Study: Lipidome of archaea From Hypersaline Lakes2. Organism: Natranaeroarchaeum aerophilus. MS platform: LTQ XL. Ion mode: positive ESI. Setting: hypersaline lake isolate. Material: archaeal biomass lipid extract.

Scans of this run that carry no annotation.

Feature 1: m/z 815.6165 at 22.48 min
176.8765/31, 246.9313/808, 247.9664/72
248.9603/32, 268.9188/359, 451.0690/20
519.8771/41, 520.6945/129, 521.7791/78
522.7737/110, 543.1206/999, 663.3925/38
795.9854/60, 797.0640/91

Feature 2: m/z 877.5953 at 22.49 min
246.9533/30, 265.0341/28, 308.9634/28
312.9460/32, 353.0924/31, 357.1636/52
397.0932/36, 635.0909/36, 859.1141/999
860.1558/435, 861.1949/140

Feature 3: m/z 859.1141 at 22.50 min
177.0610/235, 221.0190/323, 264.8993/380
267.2253/121, 309.0457/364, 313.0880/399
353.0595/441, 355.0659/129, 357.1769/657
358.1158/138, 397.0952/378, 441.1104/349
485.0082/429, 529.1722/180, 547.1511/119
551.1879/119, 617.1811/153, 621.1476/118
635.1486/999, 636.1044/143, 727.1920/219
728.2086/129, 753.1151/167, 771.1607/400
772.2114/124, 815.1609/581, 816.2415/218
841.1360/218

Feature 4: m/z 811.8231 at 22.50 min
194.8721/264, 247.1458/242, 340.1069/138
356.2724/154, 373.2894/333, 454.2021/150
469.1848/589, 473.2010/193, 512.2114/124
520.1953/134, 528.2106/227, 534.4649/110
536.2585/256, 537.2839/672, 538.3192/876
539.2606/791, 550.4468/159, 551.2242/372
577.9752/111, 579.5346/116, 654.1927/226
655.3749/999, 656.3130/118, 735.2225/169
791.5959/396, 792.5709/186, 809.2857/521
810.2911/547

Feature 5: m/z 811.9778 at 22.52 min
194.8910/47, 246.9137/999, 357.1964/69
358.2114/67, 359.0786/58, 373.4002/68
374.2180/61, 375.0789/64, 386.2073/68
454.1735/48, 468.9202/208, 511.1630/65
519.9590/132, 520.6656/179, 529.2857/85
534.7706/184, 536.0472/46, 537.1318/100
538.2737/305, 539.2589/427, 540.2729/89
551.4301/47, 655.3137/286, 735.2042/113
791.2921/74, 795.2899/60, 809.2126/108
810.2098/73

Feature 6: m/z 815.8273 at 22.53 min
176.9436/24, 246.9239/398, 247.9659/63
248.9713/26, 268.9536/370, 520.6963/60
521.7127/47, 522.6985/51, 543.1238/999
663.4398/42, 796.3716/38, 797.2784/27

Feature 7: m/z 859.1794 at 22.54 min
177.0624/322, 220.9101/464, 264.9967/674
269.0507/182, 309.0437/653, 313.1050/901
353.0389/501, 357.0233/999, 397.0193/446
441.0780/329, 485.0899/441, 507.2373/178
529.1605/323, 532.9096/250, 573.0274/233
577.1053/180, 595.0817/179, 635.1124/751
636.1632/267, 639.2339/329, 664.9623/278
709.1885/289, 753.0219/162, 771.1118/403
772.0920/260, 815.2411/437, 840.7637/207
841.9432/162

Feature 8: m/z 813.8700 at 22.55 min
246.8959/999, 248.0305/24, 519.3242/29
520.6267/273, 794.5463/114

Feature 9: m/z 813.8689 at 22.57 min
246.9617/999, 248.0184/28, 519.8814/59
520.7058/239, 521.8864/20, 794.5068/112

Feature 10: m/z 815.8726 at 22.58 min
176.8521/30, 246.9512/265, 247.9840/51
248.9545/37, 269.0000/369, 520.3558/22
521.7996/34, 522.7674/32, 543.0648/999
663.3519/45, 796.4661/21

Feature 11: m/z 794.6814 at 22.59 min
173.0328/209, 247.0507/547, 343.2163/125
355.0833/53, 399.3174/59, 409.2730/49
412.0638/63, 449.1985/68, 453.0896/999
454.2128/158, 495.3372/56, 517.2039/190
521.4776/57, 523.3937/121, 549.3035/807
550.3983/136, 551.4246/47, 591.2376/64
643.2163/65, 697.3311/158, 698.5988/56
725.1279/51, 738.4140/46, 739.2477/106
775.0798/137, 776.1892/53, 777.3406/56
792.2412/84

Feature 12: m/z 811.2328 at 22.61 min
194.7923/112, 292.0646/73, 334.0919/85
400.8803/64, 468.9640/213, 470.2305/70
473.2744/125, 523.3753/66, 527.3377/205
528.2495/125, 535.0809/94, 536.2928/207
537.2196/172, 538.2018/308, 539.1661/999
552.3464/72, 567.4360/141, 641.7355/63
653.8873/83, 655.3116/287, 734.1649/74
735.2444/171, 736.6927/94, 753.9186/76
767.1945/156, 791.0001/87, 794.2362/66
809.5898/203

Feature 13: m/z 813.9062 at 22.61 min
246.9631/999, 519.6276/36, 520.6735/270
794.4957/114

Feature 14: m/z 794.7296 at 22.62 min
173.0055/168, 231.2504/43, 247.0403/636
338.2922/53, 341.0238/87, 343.2846/139
355.0984/56, 399.1964/48, 453.0952/916
454.2079/100, 517.1431/105, 521.4858/62
523.3344/151, 537.3713/54, 549.3785/999
550.4255/91, 551.1556/43, 577.1451/43
591.0944/42, 645.1219/57, 647.2457/48
697.3802/177, 698.3929/47, 737.2101/61
739.0671/70, 740.2066/53, 775.0067/85
777.2546/77

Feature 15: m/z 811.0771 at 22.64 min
194.9308/210, 334.2829/137, 341.1010/153
357.2550/118, 358.1755/689, 368.2584/129
369.4182/128, 435.1663/93, 436.2122/103
469.0190/304, 471.2796/102, 473.0319/91
510.3389/110, 534.8178/106, 535.5496/142
537.3342/479, 538.0729/315, 539.2440/999
567.6545/151, 636.3023/113, 654.3835/283
734.1844/381, 739.4146/105, 765.2155/125
791.3347/130, 793.2244/127, 795.2402/89
808.7194/436

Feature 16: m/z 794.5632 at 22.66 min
173.0662/196, 205.1276/46, 247.0725/608
309.2036/51, 341.1757/96, 343.2588/106
355.1464/72, 369.1903/47, 399.1394/67
408.3082/63, 453.1217/999, 454.1433/118
495.0843/53, 517.3313/84, 519.1411/55
521.3201/83, 523.3640/134, 549.3493/956
550.4540/86, 551.4431/52, 697.5098/102
698.5425/71, 737.2722/48, 739.3531/74
740.5062/60, 775.1180/102, 776.0788/60
777.0201/50

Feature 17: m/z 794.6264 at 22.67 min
173.0325/193, 219.1547/50, 247.0055/631
341.1506/56, 343.2336/116, 344.3076/64
355.0540/61, 399.2682/44, 406.2368/71
407.2698/59, 408.2903/75, 412.1503/45
448.9166/43, 451.1193/55, 453.0467/958
454.1088/80, 517.0792/97, 521.1882/135
523.2928/144, 537.4344/42, 549.3101/999
550.3318/113, 697.4523/136, 698.2953/79
739.2825/75, 775.1223/49, 776.3339/81
792.3359/43

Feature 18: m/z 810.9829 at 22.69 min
194.9990/126, 317.2776/173, 338.2292/183
339.8146/435, 357.2567/223, 358.1942/372
359.1257/253, 374.1440/319, 375.1946/176
469.1002/475, 504.0936/136, 510.2965/453
527.2303/242, 528.2803/283, 536.1902/208
537.1126/400, 538.1833/831, 539.1694/999
653.8890/397, 654.5589/395, 698.7808/224
734.4069/654, 756.2775/231, 790.2856/153
791.4510/438, 793.2448/538, 793.9918/223
808.8190/660

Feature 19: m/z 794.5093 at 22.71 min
172.9808/148, 246.9500/752, 341.1471/87
343.1754/102, 384.0897/45, 408.2540/74
409.2709/58, 452.9784/727, 454.1215/94
509.1530/55, 517.2681/140, 518.2003/50
521.3111/143, 523.0796/165, 549.4122/999
550.2601/36, 573.0538/51, 577.0266/36
591.1909/41, 641.2864/44, 683.3058/53
697.4080/188, 698.3624/41, 725.3548/36
735.4172/41, 774.5628/41, 775.4424/57
777.2640/73

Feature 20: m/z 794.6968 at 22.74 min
173.0150/165, 246.9359/509, 309.1285/42
341.1879/68, 343.2686/123, 355.1851/71
399.2126/77, 407.2536/77, 408.0393/62
453.0358/796, 454.0839/119, 517.0707/173
519.2476/51, 521.2522/117, 523.3901/125
549.2744/999, 550.4277/90, 551.3477/46
575.1461/56, 614.9974/53, 687.2563/40
697.3240/159, 698.3741/63, 739.2690/72
774.9659/80, 776.1603/44, 777.2206/75
792.2805/54

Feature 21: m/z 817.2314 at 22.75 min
176.9224/45, 246.9755/35, 268.8969/442
269.9724/25, 543.0169/999, 544.0726/263
545.1627/26, 663.3010/36

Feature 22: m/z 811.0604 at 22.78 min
173.0788/67, 195.0088/89, 210.8801/89
262.9151/88, 269.0662/139, 358.0497/201
359.1558/73, 373.0350/220, 453.3251/106
469.1786/245, 469.8690/81, 510.1441/95
527.9765/65, 537.3577/105, 538.2353/260
539.2346/999, 541.2517/86, 654.2427/732
707.1163/81, 709.4421/81, 731.2084/91
734.2402/221, 735.2057/107, 766.5056/67
773.0677/66, 793.2789/256, 808.0955/90
809.3903/67

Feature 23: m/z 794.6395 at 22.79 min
172.9614/145, 205.2355/57, 246.9875/601
338.0287/48, 341.1193/50, 343.1985/88
355.2331/62, 399.2936/67, 406.1274/54
407.2321/62, 408.3132/50, 453.0535/969
454.1429/104, 499.2253/54, 517.1636/146
521.3355/77, 523.2675/155, 549.3100/999
550.2039/99, 551.3282/67, 605.3194/51
697.3853/155, 698.3806/79, 739.3339/105
774.9999/147, 776.1449/50, 777.1927/49
792.2696/66

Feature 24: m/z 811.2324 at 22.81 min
195.0548/145, 213.0749/53, 246.9101/999
292.7185/47, 358.0929/62, 372.9054/106
469.0649/119, 470.2380/95, 510.2845/115
520.2917/297, 531.2095/43, 535.1854/76
537.3184/136, 538.5087/162, 539.2275/555
551.3513/61, 565.1155/49, 586.1543/48
604.7272/55, 649.3931/54, 654.4351/108
757.1801/63, 769.2413/43, 789.5380/73
791.5174/55, 794.1114/132, 795.0359/209
809.0379/244

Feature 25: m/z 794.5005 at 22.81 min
172.9895/117, 247.0588/493, 343.1263/139
355.2537/54, 399.2825/69, 407.0294/111
408.3115/104, 409.3185/47, 449.1516/45
453.0445/999, 454.1680/64, 515.0103/34
517.3165/139, 521.1644/101, 523.1693/72
535.4321/43, 549.3132/920, 623.5255/49
645.2154/38, 697.5279/132, 698.4373/51
737.2665/55, 739.2542/43, 774.1602/41
775.0139/91, 776.1891/65, 777.2695/42
778.2921/37

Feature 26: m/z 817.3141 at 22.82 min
176.9246/38, 246.9676/29, 268.8868/421
269.9727/27, 541.1323/25, 543.0247/999
544.1191/241, 545.1190/26, 663.3046/34

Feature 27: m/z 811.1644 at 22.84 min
195.0609/178, 211.0711/113, 246.9721/186
269.0297/136, 292.1513/101, 309.3416/117
357.2744/166, 374.0800/343, 469.0312/371
470.1534/178, 510.1870/102, 520.0530/162
520.6760/107, 535.2441/123, 537.2629/283
538.1992/450, 539.0417/999, 541.0568/290
551.3409/176, 636.0536/120, 653.9340/247
654.9151/166, 734.4197/212, 791.0058/135
793.1985/274, 794.2435/365, 808.4002/236
809.3107/260

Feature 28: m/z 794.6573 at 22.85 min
172.9673/192, 246.9472/459, 341.0358/86
343.2846/150, 355.0139/52, 383.8726/52
399.2767/52, 406.2059/57, 407.2036/55
408.2848/89, 409.3033/72, 412.0407/79
453.0425/999, 454.1386/77, 517.1320/120
521.3455/108, 522.7462/54, 523.3618/59
547.2488/57, 549.2946/833, 550.4124/79
647.1315/68, 697.4083/140, 698.4785/69
699.4550/56, 725.3625/66, 739.2902/85
792.3197/55

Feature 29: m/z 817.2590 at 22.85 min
176.8959/34, 246.9117/26, 268.9517/421
269.9646/28, 541.0334/31, 543.1116/999
544.1182/211, 545.0345/20, 663.3735/35

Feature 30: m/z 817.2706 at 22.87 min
176.9837/40, 246.9373/27, 268.9893/430
269.9888/20, 541.1151/38, 543.1556/999
544.0853/233, 663.3283/40

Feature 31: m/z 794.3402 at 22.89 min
172.9778/174, 247.0274/385, 343.3185/126
399.3523/69, 406.2983/95, 407.2711/143
408.2042/136, 409.2108/95, 453.1023/999
454.0056/52, 517.2236/173, 518.1560/45
521.2188/73, 522.1153/54, 523.1785/85
547.1473/92, 548.3405/60, 549.4732/536
591.1168/69, 683.3691/50, 687.2721/58
697.3448/191, 713.2162/73, 739.3832/74
774.3932/52, 775.3010/125, 783.6646/49
792.2859/84

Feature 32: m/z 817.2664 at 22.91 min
176.9253/37, 246.9566/26, 268.9363/415
270.0544/28, 541.0917/65, 542.2350/31
543.1363/999, 544.1346/214, 545.1434/22
663.3561/32

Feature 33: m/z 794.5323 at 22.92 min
173.0472/165, 247.0399/358, 343.3392/82
354.9256/49, 368.2088/55, 384.1297/58
399.3521/76, 406.2210/78, 407.1675/163
408.1833/168, 409.2046/127, 411.1459/47
453.0540/999, 454.1466/60, 517.2032/109
518.2518/72, 521.2758/63, 523.1980/54
547.2599/89, 549.4015/356, 550.4131/49
591.2233/78, 697.3978/160, 698.4636/72
737.1419/49, 775.1779/96, 776.1323/51
792.0307/65

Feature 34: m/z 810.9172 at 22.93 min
210.9826/128, 268.9577/182, 339.2436/165
357.4109/193, 358.1636/354, 373.1845/337
374.1567/259, 469.0544/428, 470.0469/161
527.4050/176, 528.3253/150, 535.5531/317
536.8051/258, 537.4634/363, 538.1997/368
539.3019/231, 541.1365/694, 653.4984/301
654.2435/999, 655.2932/278, 734.2079/446
735.3032/155, 790.7835/261, 791.8709/140
793.1020/469, 794.2147/389, 808.4004/244
809.4163/331

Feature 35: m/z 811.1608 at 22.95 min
194.8891/37, 211.0188/40, 246.9789/149
268.8580/372, 357.2443/63, 373.2443/51
374.1766/57, 469.1230/149, 470.1829/46
535.1082/91, 536.2433/63, 537.2492/157
538.2720/76, 539.1679/213, 541.0145/999
551.4259/47, 653.4924/62, 654.2109/94
655.1590/38, 659.3694/78, 734.3997/47
777.2175/38, 790.5784/57, 793.0577/217
794.1109/87, 795.2092/66, 808.4208/36
809.3996/49

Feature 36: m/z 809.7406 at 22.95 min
195.0706/76, 210.9872/474, 246.9685/233
337.2281/166, 339.1431/272, 357.2266/482
358.2262/211, 372.9869/577, 374.0564/292
435.0904/127, 436.2928/75, 469.0996/215
509.2219/268, 510.3046/123, 527.1107/512
528.1942/212, 529.1204/90, 537.2925/172
538.3154/83, 653.2841/999, 654.2127/737
733.2047/371, 734.1935/473, 789.2254/219
790.3329/468, 791.2227/155, 793.1840/259
807.3898/190

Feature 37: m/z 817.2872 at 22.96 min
176.9284/41, 246.9441/53, 268.9849/468
269.9516/28, 541.0519/106, 542.2637/48
543.1171/999, 544.1369/248, 545.1132/34
663.3675/35, 798.1053/21, 815.2909/20

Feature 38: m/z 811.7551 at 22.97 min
246.9151/999, 268.9391/64, 518.9391/21
520.5152/253, 539.1431/21, 541.1578/175
793.0925/20, 794.1121/38, 795.0917/37

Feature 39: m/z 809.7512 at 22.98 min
210.9648/355, 246.9559/380, 337.1948/186
338.3364/76, 339.0989/252, 357.0622/545
358.1201/138, 373.0370/619, 374.0562/174
435.2453/106, 469.1330/186, 509.0884/312
527.1035/395, 528.0367/100, 535.2079/108
536.2781/91, 537.3277/201, 653.1776/999
654.1617/577, 655.2248/154, 733.2222/564
734.1955/229, 735.2254/110, 789.3187/283
790.1815/294, 791.3537/176, 793.1307/300
807.2233/79

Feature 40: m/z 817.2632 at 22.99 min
176.8937/35, 246.9690/43, 268.9824/482
269.9326/25, 541.0558/145, 542.9958/999
544.0723/225, 663.4486/25, 798.1431/23
815.2330/32

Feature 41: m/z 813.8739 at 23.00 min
246.9065/999, 248.0164/27, 268.9611/103
519.2224/24, 520.5610/252, 541.0876/214
542.0662/29, 543.0799/76, 794.5273/107

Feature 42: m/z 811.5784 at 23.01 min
176.8902/33, 246.9239/937, 247.9407/52
268.9827/335, 469.0366/48, 517.8602/22
518.7914/100, 520.5568/123, 523.2191/23
535.0956/25, 537.2369/70, 538.2217/39
539.2189/80, 541.0983/999, 551.3592/21
655.3622/20, 659.4390/45, 791.1931/23
792.2005/55, 793.0676/128, 793.9758/40
795.0540/26, 809.2877/22

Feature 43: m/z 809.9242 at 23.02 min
210.9776/200, 247.0616/999, 337.2238/122
339.1922/144, 357.1470/213, 358.0389/68
373.0923/450, 374.1653/106, 435.1524/86
469.1658/134, 509.1105/234, 527.1096/278
528.2105/118, 535.4085/73, 537.2900/267
653.1962/539, 654.2179/357, 655.2123/67
733.1412/233, 734.3394/219, 735.4467/84
789.2098/87, 790.2658/294, 791.0523/100
791.7070/67, 793.1470/218, 794.1145/70
808.3517/68

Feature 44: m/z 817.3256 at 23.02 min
176.9106/47, 246.9539/80, 268.9622/539
269.9296/32, 406.1924/34, 434.1435/44
527.2170/21, 541.0513/238, 542.4309/165
543.1250/999, 544.0674/252, 545.1944/30
663.3199/25, 798.3356/36, 799.2663/21
815.3539/60, 817.3221/24

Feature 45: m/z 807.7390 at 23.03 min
210.8572/261, 247.0060/226, 337.2317/230
339.0229/366, 340.2079/100, 355.1465/122
357.0995/538, 358.2750/136, 372.9848/676
374.0547/195, 435.0396/133, 453.1058/101
469.0663/98, 509.0311/238, 510.0891/83
527.0847/788, 528.2178/215, 535.2682/145
537.2090/112, 635.1696/78, 653.1412/999
654.1661/432, 733.1749/590, 734.2371/201
788.2220/91, 789.1609/461, 790.1680/169
805.3486/145

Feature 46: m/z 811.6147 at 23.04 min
172.9810/26, 176.9428/34, 246.9086/999
247.9216/55, 268.9356/284, 469.1459/42
518.0076/37, 518.7535/108, 519.9210/52
520.7044/74, 537.2670/48, 538.4232/37
539.1904/26, 541.0875/853, 659.3634/36
791.5172/38, 792.8561/180, 794.2410/37

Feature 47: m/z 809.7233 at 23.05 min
210.9099/48, 246.9411/999, 339.1516/57
357.0833/118, 358.1569/35, 372.9773/152
374.1155/34, 435.2946/43, 469.0679/53
509.0551/40, 517.1579/26, 518.2780/138
518.9015/118, 527.0404/120, 528.1211/41
535.1341/32, 537.2491/77, 653.1225/199
654.2151/102, 733.2485/116, 734.2737/53
735.2209/28, 789.3314/60, 790.4778/169
791.2216/68, 792.2571/26, 793.1060/99
807.1667/32

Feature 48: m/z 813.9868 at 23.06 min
177.0238/24, 246.9541/999, 248.0371/45
268.9241/296, 520.5361/288, 539.1717/23
541.0762/633, 542.0936/126, 543.1148/159
794.3357/84, 795.2339/61

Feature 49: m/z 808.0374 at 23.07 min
173.0120/81, 210.9911/220, 246.9897/999
337.3040/136, 339.1953/190, 356.4268/89
357.1414/400, 358.1592/71, 373.0468/532
374.0433/128, 435.1986/133, 453.0676/63
509.1469/244, 510.2324/63, 518.1565/73
518.7903/144, 527.0966/598, 528.0328/151
535.2400/129, 653.2039/614, 654.2763/363
655.3273/74, 733.1753/511, 734.1942/188
789.0803/389, 790.2816/157, 791.0518/113
806.2489/112

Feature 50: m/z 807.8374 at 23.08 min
172.9306/93, 210.8887/188, 246.9578/999
337.2256/120, 339.1584/222, 357.2034/496
358.2299/92, 372.9536/505, 374.1022/176
435.1652/112, 469.1558/79, 509.0837/229
517.9756/92, 518.8434/125, 527.0470/508
528.1026/145, 535.2132/119, 537.4216/82
549.2617/73, 653.2287/863, 654.2242/283
733.3196/500, 734.1874/172, 788.3476/93
789.2949/376, 790.2433/179, 791.3141/83
805.3544/135

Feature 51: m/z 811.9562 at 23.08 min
172.9457/22, 176.9042/26, 246.9227/999
247.9459/92, 249.0330/23, 268.9696/310
469.1088/22, 518.1698/31, 518.8234/88
519.7825/56, 520.6796/98, 537.2390/34
539.1932/29, 541.0182/891, 659.3322/34
791.5740/30, 792.3956/54, 793.1926/95
794.1411/32
